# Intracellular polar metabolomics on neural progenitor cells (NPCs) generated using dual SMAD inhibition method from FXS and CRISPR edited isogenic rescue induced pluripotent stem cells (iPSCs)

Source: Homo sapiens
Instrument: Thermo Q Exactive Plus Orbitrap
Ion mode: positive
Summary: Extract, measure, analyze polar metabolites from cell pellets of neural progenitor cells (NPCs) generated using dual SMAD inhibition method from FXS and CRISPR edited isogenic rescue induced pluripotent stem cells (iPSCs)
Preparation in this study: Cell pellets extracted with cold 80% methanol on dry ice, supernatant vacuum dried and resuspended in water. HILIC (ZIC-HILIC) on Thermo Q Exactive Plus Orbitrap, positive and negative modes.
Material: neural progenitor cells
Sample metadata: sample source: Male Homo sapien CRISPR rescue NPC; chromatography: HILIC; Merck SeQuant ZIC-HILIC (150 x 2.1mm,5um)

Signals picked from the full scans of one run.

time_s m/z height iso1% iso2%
641 209.149 1.3e5 - -
641 333.168 1.1e5 - -
641 832.419 1.0e5 - -
641 217.118 5.7e4 - -
641 201.972 5.5e4 - -
642 248.076 2.3e5 - -
642 831.750 1.5e5 - -
642 707.644 9.0e4 - -
642 259.092 8.7e4 - -
642 146.165 7.4e4 - -
642 146.129 6.3e4 - -
642 220.097 5.1e4 - -
644 104.118 4.7e5 - -
644 621.819 4.0e5 - -
644 114.103 2.6e5 - -
644 635.142 2.4e5 - -
644 316.190 1.9e5 - -
644 309.165 1.6e5 - -
644 119.085 8.6e4 - -
644 94.045 8.2e4 - -
644 241.118 7.3e4 - -
645 307.083 5.8e5 22 -
645 277.103 1.8e5 - -
645 91.054 9.5e4 - -
645 330.073 9.3e4 - -
645 264.191 8.5e4 - -
645 225.123 7.4e4 - -
645 669.078 7.1e4 - -
645 268.080 6.8e4 - -
645 282.119 6.1e4 - -
647 250.051 3.8e5 - -
647 263.087 2.5e5 - -
647 118.091 9.4e4 - -
647 206.653 8.4e4 - -
647 212.104 7.2e4 - -
647 73.077 6.9e4 - -
647 232.082 6.1e4 - -
647 180.113 5.6e4 - -
648 271.053 1.2e5 - -
649 245.077 1.5e5 - -
649 75.057 7.3e4 - -
649 89.071 6.9e4 - -
649 268.062 4.5e4 - -
649 388.341 4.4e4 - -
651 91.054 1.0e5 - -
651 202.997 9.3e4 - -
652 212.084 7.3e4 - -
652 266.123 6.7e4 - -
652 350.155 5.9e4 - -
654 284.196 2.4e5 - -
654 175.086 9.8e4 - -
654 310.086 9.3e4 - -
654 271.128 7.1e4 - -
654 182.092 6.7e4 - -
654 207.113 6.3e4 - -
655 604.921 1.0e5 - -
655 524.973 8.5e4 - -
655 212.105 7.5e4 - -
655 203.081 5.8e4 - -
655 114.078 5.5e4 - -
655 97.048 4.7e4 - -
657 119.085 8.5e4 - -
657 119.035 7.2e4 - -
658 524.955 2.6e5 - -
658 444.031 2.0e5 - -
659 523.971 3.7e5 - -
659 256.030 3.6e5 - -
659 198.080 1.2e5 - -
659 224.092 8.9e4 - -
659 563.949 7.5e4 - -
659 530.033 7.4e4 - -
659 220.118 4.8e4 - -
659 123.051 4.6e4 - -
661 297.056 2.4e5 - -
661 164.128 1.8e5 - -
661 274.040 1.2e5 - -
661 264.071 8.2e4 - -
661 254.102 8.0e4 - -
661 243.026 7.3e4 - -
661 183.076 7.1e4 - -
661 146.137 6.8e4 - -
661 148.087 4.4e4 - -
662 91.054 9.0e4 - -
662 706.224 8.3e4 - -
662 298.187 7.9e4 - -
662 182.165 7.3e4 - -
662 81.034 7.1e4 - -
662 235.107 6.5e4 - -
662 237.123 5.4e4 - -
662 134.118 5.3e4 - -
662 167.093 5.2e4 - -
662 175.108 5.0e4 - -
662 87.044 4.9e4 - -
664 138.102 8.0e5 - -
664 162.112 4.3e5 - -
664 230.150 1.8e5 - -
664 136.056 9.1e4 - -
664 150.055 8.3e4 - -
664 168.102 8.3e4 - -
664 143.048 6.9e4 - -
664 151.035 6.5e4 - -
664 143.118 6.4e4 - -
664 213.094 6.3e4 - -
664 270.097 5.4e4 - -
665 72.045 7.1e4 - -
665 179.048 6.3e4 - -
667 341.003 2.5e5 - -
667 400.969 2.3e5 - -
667 362.984 1.3e5 - -
667 382.959 9.2e4 - -
667 196.097 8.8e4 - -
667 114.078 4.8e4 - -
668 205.097 8.5e4 - -
668 118.091 8.4e4 - -
668 194.093 6.8e4 - -
668 168.113 5.9e4 - -
668 217.097 5.0e4 - -
669 606.084 1.3e5 - -
669 75.057 7.2e4 - -
669 259.190 6.1e4 - -
669 103.087 5.3e4 - -
669 154.097 4.6e4 - -
671 403.999 1.3e5 - -
671 141.121 9.4e4 - -
671 109.029 6.8e4 - -
671 192.102 6.0e4 - -
671 111.064 5.5e4 - -
671 198.112 5.5e4 - -
671 460.949 5.2e4 - -
671 160.061 4.9e4 - -
672 91.054 9.8e4 - -
672 198.124 8.7e4 - -
672 381.079 7.7e4 - -
672 127.050 6.9e4 - -
672 333.168 6.1e4 - -
672 250.118 5.7e4 - -
674 136.067 1.1e5 - -
674 161.092 8.1e4 - -
674 161.096 7.5e4 - -
674 147.092 5.7e4 - -
675 96.045 7.2e5 - -
675 118.091 9.5e4 - -
675 135.092 8.2e4 - -
675 706.224 7.6e4 - -
675 230.140 7.0e4 - -
675 184.108 6.0e4 - -
677 505.960 5.4e5 26 17
677 144.138 4.3e5 - -
677 546.987 8.7e4 - -
677 230.102 8.7e4 - -
677 621.067 7.6e4 - -
677 203.102 7.4e4 - -
677 173.128 7.4e4 - -
677 218.081 7.3e4 - -
677 176.070 7.2e4 - -
677 73.085 6.9e4 - -
677 215.139 6.8e4 - -
677 85.029 6.5e4 - -
677 710.648 6.3e4 - -
677 207.113 6.1e4 - -
678 351.150 9.7e4 - -
678 178.086 8.0e4 - -
678 178.133 7.2e4 - -
678 177.095 6.9e4 - -
678 147.084 6.1e4 - -
680 306.093 5.3e5 - -
680 263.087 1.5e5 - -
680 316.190 1.3e5 - -
680 328.075 1.1e5 - -
680 145.062 7.5e4 - -
680 210.112 7.2e4 - -
680 196.116 6.4e4 - -
680 282.119 5.7e4 - -
680 165.070 4.2e4 - -
681 233.655 7.3e4 - -
681 182.165 5.2e4 - -
682 75.057 7.5e4 - -
682 112.095 6.3e4 - -
682 89.071 5.9e4 - -
682 100.025 5.4e4 - -
682 151.035 5.1e4 - -
684 206.025 1.3e5 - -
684 223.107 1.1e5 - -
684 214.107 6.4e4 - -
684 140.107 5.6e4 - -
684 190.097 5.5e4 - -
684 278.247 5.2e4 - -
685 116.071 7.5e5 - -
685 133.097 5.7e5 - -
685 118.082 9.9e4 - -
685 177.066 6.6e4 - -
685 127.032 6.5e4 - -
685 136.097 5.4e4 - -
685 100.040 5.1e4 - -
685 188.139 4.8e4 - -
685 267.963 3.9e4 - -
687 621.443 8.4e4 - -
687 195.076 5.9e4 - -
688 168.113 7.3e4 - -
688 120.091 6.5e4 - -
688 156.149 5.7e4 - -
690 136.067 9.9e4 - -
690 110.073 5.7e4 - -
690 105.106 5.6e4 - -
690 116.126 5.5e4 - -
690 150.112 5.4e4 - -
690 219.134 4.4e4 - -
691 424.101 3.1e5 - -
691 170.096 7.7e4 - -
691 87.044 5.8e4 - -
692 341.003 6.2e4 - -
692 388.342 5.0e4 - -
692 175.108 3.7e4 - -
694 298.197 6.1e4 - -
695 185.128 3.2e5 - -
695 223.154 6.2e4 - -
697 268.186 1.0e5 - -
697 106.100 8.9e4 - -
697 217.118 7.3e4 - -
697 165.113 6.7e4 - -
697 161.165 6.6e4 - -
697 191.186 6.5e4 - -
697 182.092 6.5e4 - -
697 129.139 5.2e4 - -
697 97.048 4.2e4 - -
698 369.249 7.9e5 22 -
698 306.075 1.2e5 - -
698 189.134 9.8e4 - -
698 122.096 5.1e4 - -
698 96.064 4.7e4 - -
698 270.096 4.5e4 - -
700 136.067 8.6e4 - -
700 222.181 6.7e4 - -
700 268.080 6.6e4 - -
700 330.073 6.1e4 - -
700 287.123 5.3e4 - -
700 167.093 4.8e4 - -
701 280.983 1.0e5 - -
701 264.191 8.4e4 - -
701 132.149 8.4e4 - -
701 220.925 7.7e4 - -
701 220.133 6.7e4 - -
701 218.081 6.5e4 - -
701 197.017 5.5e4 - -
701 185.077 4.7e4 - -
703 277.061 9.8e4 - -
703 181.031 9.4e4 - -
703 219.105 9.2e4 - -
703 179.129 8.3e4 - -
703 142.948 7.6e4 - -
703 710.505 7.4e4 - -
703 282.119 5.3e4 - -
703 150.091 5.1e4 - -
703 85.029 5.1e4 - -
704 357.249 3.2e5 17 -
704 91.054 9.3e4 - -
704 381.078 6.0e4 - -
704 268.075 5.9e4 - -
704 89.073 5.4e4 - -
704 142.134 4.2e4 - -
705 119.086 8.4e4 - -
705 210.124 6.2e4 - -
705 184.108 6.1e4 - -
705 205.004 5.0e4 - -
707 192.113 9.4e4 - -
707 114.078 5.7e4 - -
707 150.112 5.2e4 - -
708 626.098 6.7e4 - -
708 157.061 4.5e4 - -
710 161.128 1.2e5 - -
710 250.038 7.3e4 - -
710 266.123 6.0e4 - -
710 110.073 4.7e4 - -
710 140.107 4.4e4 - -
710 96.064 4.2e4 - -
710 429.278 3.6e4 - -
711 598.067 4.5e5 15 -
711 422.035 2.5e5 - -
711 603.025 1.4e5 - -
711 581.041 1.4e5 - -
711 162.102 6.5e4 - -
711 114.128 5.8e4 - -
711 182.023 4.7e4 - -
711 89.060 4.5e4 - -
711 180.044 4.3e4 - -
713 243.659 1.0e5 - -
713 143.048 7.9e4 - -
714 105.074 6.1e4 - -
714 146.137 5.5e4 - -
714 177.095 4.3e4 - -
714 120.081 4.3e4 - -
716 563.977 2.7e5 32 -
716 828.087 7.3e4 106 -
716 75.058 6.4e4 - -
716 562.993 6.2e4 - -
716 183.076 6.1e4 - -
716 212.212 5.6e4 - -
716 216.065 4.7e4 - -
717 243.157 3.1e5 - -
717 545.965 3.0e5 28 19
717 586.993 1.8e5 - -
717 259.190 6.3e4 - -
717 217.118 5.0e4 - -
718 120.066 5.6e4 - -
718 207.113 5.1e4 - -
720 268.127 7.2e4 - -
720 118.091 7.0e4 - -
720 236.112 5.6e4 - -
721 744.860 1.5e5 - -
721 136.067 9.8e4 - -
721 221.017 5.4e4 - -
721 192.102 4.0e4 - -
723 744.768 2.0e5 - -
723 744.587 1.6e5 - -
723 146.129 7.7e4 - -
723 235.107 6.4e4 - -
723 174.076 5.7e4 - -
723 219.134 5.2e4 - -
723 192.138 4.1e4 - -
724 136.056 8.9e4 - -
724 119.085 8.2e4 - -
724 819.346 7.8e4 - -
724 156.149 5.7e4 - -
726 156.042 3.6e5 - -
726 155.982 5.4e4 - -
726 114.078 5.2e4 - -
727 87.092 7.6e5 - -
727 141.051 3.8e5 - -
727 128.954 1.1e5 - -
727 819.044 9.0e4 - -
727 744.951 8.4e4 - -
727 222.181 7.6e4 - -
727 81.034 6.5e4 - -
727 145.062 5.5e4 - -
727 96.064 5.4e4 - -
727 73.077 4.5e4 - -
727 238.176 4.4e4 - -
728 744.678 1.8e5 - -
728 122.006 1.0e5 - -
728 131.081 6.8e4 - -
728 182.023 4.3e4 - -
730 282.202 9.4e4 - -
730 91.055 9.1e4 - -
730 220.925 8.1e4 - -
730 201.972 8.0e4 - -
730 182.092 5.3e4 - -
731 819.144 1.2e5 - -
731 709.790 1.1e5 - -
731 156.991 6.5e4 - -
731 197.008 6.4e4 - -
731 100.025 6.1e4 - -
731 417.376 4.6e4 - -
731 313.176 4.5e4 - -
733 325.160 7.7e4 - -
733 73.085 6.9e4 - -
733 218.081 6.1e4 - -
733 127.050 5.6e4 - -
734 119.086 1.1e5 - -
734 105.099 7.6e4 - -
734 215.139 5.2e4 - -
734 176.070 5.2e4 - -
734 184.108 5.0e4 - -
734 220.097 5.0e4 - -
734 142.123 4.8e4 - -
736 264.191 1.2e5 - -
736 312.212 1.1e5 - -
736 167.154 6.5e4 - -
736 100.040 5.8e4 - -
736 253.118 5.3e4 - -
737 222.112 9.5e4 - -
737 118.091 8.1e4 - -
737 198.001 6.5e4 - -
737 172.133 4.6e4 - -
739 146.165 2.0e5 - -
739 132.150 1.0e5 - -
739 91.054 8.3e4 - -
739 828.087 6.2e4 - -
739 259.190 5.9e4 - -
739 158.117 5.5e4 - -
739 129.139 5.5e4 - -
739 122.097 4.9e4 - -
740 127.087 5.4e5 - -
740 126.103 3.2e5 - -
740 183.080 8.0e4 - -
740 298.197 5.8e4 - -
741 252.192 5.9e4 - -
741 214.107 5.8e4 - -
743 366.040 1.3e5 - -
743 287.123 5.6e4 - -
743 105.122 5.3e4 - -
744 988.878 1.4e5 - -
744 490.151 6.4e4 - -
744 109.029 5.1e4 - -
746 988.468 9.6e4 - -
746 136.067 9.4e4 - -
746 268.080 6.6e4 - -
746 687.106 6.5e4 - -
746 87.044 5.7e4 - -
747 988.821 1.9e5 - -
747 422.036 7.4e4 - -
